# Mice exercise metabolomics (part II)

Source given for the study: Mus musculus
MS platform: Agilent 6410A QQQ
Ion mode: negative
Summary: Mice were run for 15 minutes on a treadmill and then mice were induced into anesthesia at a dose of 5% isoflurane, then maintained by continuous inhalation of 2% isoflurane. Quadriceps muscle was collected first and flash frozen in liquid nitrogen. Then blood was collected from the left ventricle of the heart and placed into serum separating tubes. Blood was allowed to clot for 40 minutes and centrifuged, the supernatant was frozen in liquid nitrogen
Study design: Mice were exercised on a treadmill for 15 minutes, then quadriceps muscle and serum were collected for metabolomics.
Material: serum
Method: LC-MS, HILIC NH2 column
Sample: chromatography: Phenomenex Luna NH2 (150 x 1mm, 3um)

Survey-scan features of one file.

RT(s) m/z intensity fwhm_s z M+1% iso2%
1481 157.130 1.3e3 8 - - -
1481 160.851 1.2e3 5 - - -
1481 208.076 9.2e2 29 - - -
1481 212.935 7.8e2 20 - - -
1482 209.942 1.6e3 5 - - -
1482 276.939 1.1e3 5 - - -
1482 439.881 8.9e2 24 - - -
1482 268.905 8.6e2 34 - - -
1483 257.828 1.0e3 5 - - -
1483 116.969 9.2e2 16 - - -
1484 209.066 7.1e2 7 - - -
1485 134.901 7.1e2 36 - - -
1485 487.290 7.1e2 16 - - -
1486 257.823 9.2e2 5 - - -
1486 253.021 6.9e2 6 - - -
1487 311.913 2.1e3 82 - - -
1487 156.950 1.5e3 20 - - -
1487 261.061 1.2e3 34 - - -
1487 289.916 1.1e3 17 - - -
1487 171.142 6.8e2 19 - - -
1488 534.813 1.4e3 87 - - -
1489 116.964 9.2e2 19 - - -
1489 412.827 9.2e2 39 - - -
1489 294.895 7.4e2 10 - - -
1490 338.902 1.9e3 67 1 21 -
1490 196.908 1.5e3 76 - - -
1492 283.269 1.5e3 25 - - -
1492 276.936 1.4e3 25 - - -
1492 255.826 1.1e3 27 - - -
1492 248.977 1.1e3 28 - - -
1492 198.960 1.1e3 6 - - -
1492 191.025 8.1e2 12 - - -
1493 197.813 1.7e3 18 - - -
1493 331.923 1.3e3 86 - - -
1493 395.874 1.3e3 17 - - -
1493 219.850 8.9e2 20 - - -
1494 193.059 9.0e2 30 - - -
1494 293.894 7.9e2 10 - - -
1495 173.965 2.2e3 5 - - -
1495 313.918 1.3e3 9 - - -
1497 294.891 9.0e2 7 - - -
1498 249.042 1.6e3 25 - - -
1499 195.816 1.3e3 20 - - -
1500 260.925 1.5e3 39 - - -
1500 370.873 1.0e3 45 - - -
1500 503.280 7.1e2 28 - - -
1501 162.844 1.3e3 25 - - -
1501 160.846 1.2e3 17 - - -
1501 318.891 8.4e2 11 - - -
1502 194.910 1.1e3 13 - - -
1502 395.869 1.0e3 7 - - -
1502 325.025 9.8e2 28 - - -
1502 289.912 8.5e2 7 - - -
1504 259.926 1.8e3 27 - - -
1504 115.080 8.3e2 52 - - -
1504 476.844 8.0e2 40 - - -
1504 535.813 7.1e2 58 - - -
1505 274.885 1.4e3 13 - - -
1506 155.952 1.8e3 51 - - -
1506 313.916 1.5e3 17 - - -
1506 198.964 1.5e3 10 - - -
1506 398.866 1.1e3 26 - - -
1506 257.829 8.3e2 9 - - -
1506 293.897 8.3e2 8 - - -
1507 176.054 1.3e3 12 - - -
1507 290.911 9.1e2 15 - - -
1507 219.853 8.3e2 7 - - -
1508 395.874 1.2e3 19 - - -
1508 274.889 1.2e3 10 - - -
1508 230.921 9.4e2 45 - - -
1508 177.050 7.1e2 10 - - -
1509 162.847 1.3e3 15 - - -
1509 160.850 1.2e3 11 - - -
1509 880.022 8.5e2 152 - - -
1510 209.072 7.4e2 21 - - -
1511 272.893 1.6e3 8 - - -
1511 261.066 1.1e3 11 - - -
1511 441.877 7.5e2 32 - - -
1512 311.919 1.7e3 5 - - -
1512 195.819 1.3e3 10 - - -
1512 503.284 6.9e2 14 - - -
1513 194.942 1.1e3 15 - - -
1513 473.851 7.3e2 25 - - -
1514 283.274 1.2e3 11 - - -
1514 398.871 1.0e3 12 - - -
1514 325.025 9.9e2 51 - - -
1514 412.828 7.8e2 64 - - -
1514 487.289 7.5e2 17 - - -
1515 517.854 7.3e2 80 - - -
1516 297.827 1.5e3 76 - - -
1516 352.864 1.1e3 25 - - -
1516 219.851 8.0e2 10 - - -
1516 173.084 7.3e2 23 - - -
1517 259.928 1.7e3 5 - - -
1517 414.884 1.3e3 8 - - -
1517 253.026 8.9e2 18 - - -
1518 248.976 1.4e3 15 - - -
1518 257.824 1.3e3 24 - - -
1519 285.101 1.1e3 21 - - -
1519 221.847 7.3e2 7 - - -
1520 534.813 1.5e3 85 - - -
1520 274.884 1.1e3 15 - - -
1520 160.847 8.9e2 11 - - -
1520 116.964 8.4e2 15 - - -
1520 211.936 7.9e2 12 - - -
1521 442.872 1.3e3 48 - - -
1521 177.045 8.0e2 48 - - -
1521 325.020 7.9e2 15 - - -
1522 366.892 1.6e3 56 - - -
1522 299.828 1.1e3 15 - - -
1523 197.812 1.7e3 11 - - -
1523 192.073 7.9e2 9 - - -
1523 500.842 7.6e2 84 - - -
1523 357.003 7.0e2 11 - - -
1524 311.912 1.7e3 20 - - -
1524 198.961 1.2e3 13 - - -
1524 261.058 1.1e3 10 - - -
1524 339.036 6.9e2 10 - - -
1525 191.025 8.1e2 12 - - -
1526 259.925 2.1e3 46 - - -
1526 157.127 1.3e3 19 - - -
1526 162.843 1.1e3 30 - - -
1526 268.904 7.6e2 12 - - -
1527 398.867 1.1e3 66 - - -
1528 193.058 9.6e2 30 - - -
1528 209.070 8.6e2 10 - - -
1528 294.893 8.2e2 31 - - -
1530 195.816 1.3e3 34 - - -
1530 578.819 1.2e3 99 - - -
1531 176.049 1.6e3 30 - - -
1532 155.954 1.8e3 19 - - -
1532 366.895 1.3e3 20 - - -
1533 197.811 1.6e3 11 - - -
1533 395.870 1.2e3 47 - - -
1533 380.907 1.1e3 13 - - -
1533 350.860 7.1e2 14 - - -
1534 289.915 9.8e2 37 - - -
1535 297.826 1.3e3 20 - - -
1535 219.848 8.5e2 24 - - -
1535 253.024 7.9e2 5 - - -
1535 115.081 7.1e2 18 - - -
1535 173.079 6.8e2 22 - - -
1536 370.873 1.0e3 26 - - -
1537 350.871 7.2e2 10 - - -
1538 283.269 1.5e3 30 - - -
1538 174.065 8.7e2 34 - - -
1539 208.075 1.1e3 26 - - -
1539 442.872 1.1e3 88 - - -
1539 380.912 1.0e3 19 - - -
1540 208.081 1.1e3 9 - - -
1540 191.027 7.0e2 7 - - -
1541 440.881 1.9e3 6 - - -
1541 397.873 1.4e3 9 - - -
1541 198.963 1.2e3 12 - - -
1541 268.910 7.0e2 6 - - -
1542 500.842 7.0e2 64 - - -
1543 196.913 1.4e3 11 - - -
1543 194.913 1.1e3 8 - - -
1543 230.923 9.1e2 47 - - -
1544 397.869 1.6e3 118 - - -
1544 160.848 1.2e3 9 - - -
1544 257.828 8.7e2 10 - - -
1544 503.283 8.6e2 36 - - -
1544 211.940 8.0e2 18 - - -
1545 276.936 1.4e3 33 - - -
1545 289.916 9.0e2 11 - - -
1545 253.020 7.4e2 10 - - -
1545 134.898 7.1e2 38 - - -
1546 276.941 1.6e3 13 - - -
1546 297.833 1.3e3 8 - - -
1546 255.830 1.0e3 6 - - -
1546 352.867 9.2e2 13 - - -
1547 193.061 1.2e3 7 - - -
1547 352.859 1.0e3 13 - - -
1547 143.113 1.0e3 110 - - -
1547 318.895 7.6e2 6 - - -
1548 272.888 1.7e3 26 - - -
1548 156.950 1.4e3 38 - - -
1548 186.979 8.6e2 11 - - -
1548 441.879 8.1e2 18 - - -
1548 199.810 8.0e2 15 - - -
1549 313.913 1.7e3 63 - - -
1549 198.959 1.3e3 42 - - -
1549 456.836 1.2e3 112 - - -
1550 442.875 9.8e2 23 - - -
1550 59.017 8.2e2 44 - - -
1550 473.850 7.8e2 33 - - -
1550 476.843 7.2e2 14 - - -
1550 350.866 7.1e2 26 - - -
1551 191.020 6.8e2 11 - - -
1552 116.966 9.8e2 10 - - -
1553 311.915 2.1e3 51 - - -
1553 194.909 1.1e3 7 - - -
1553 194.940 8.1e2 7 - - -
1553 209.072 7.8e2 18 - - -
1553 177.044 7.1e2 11 - - -
1553 268.907 6.9e2 23 - - -
1554 439.880 9.8e2 69 - - -
1554 293.896 9.3e2 66 - - -
1554 997.012 7.7e2 68 - - -
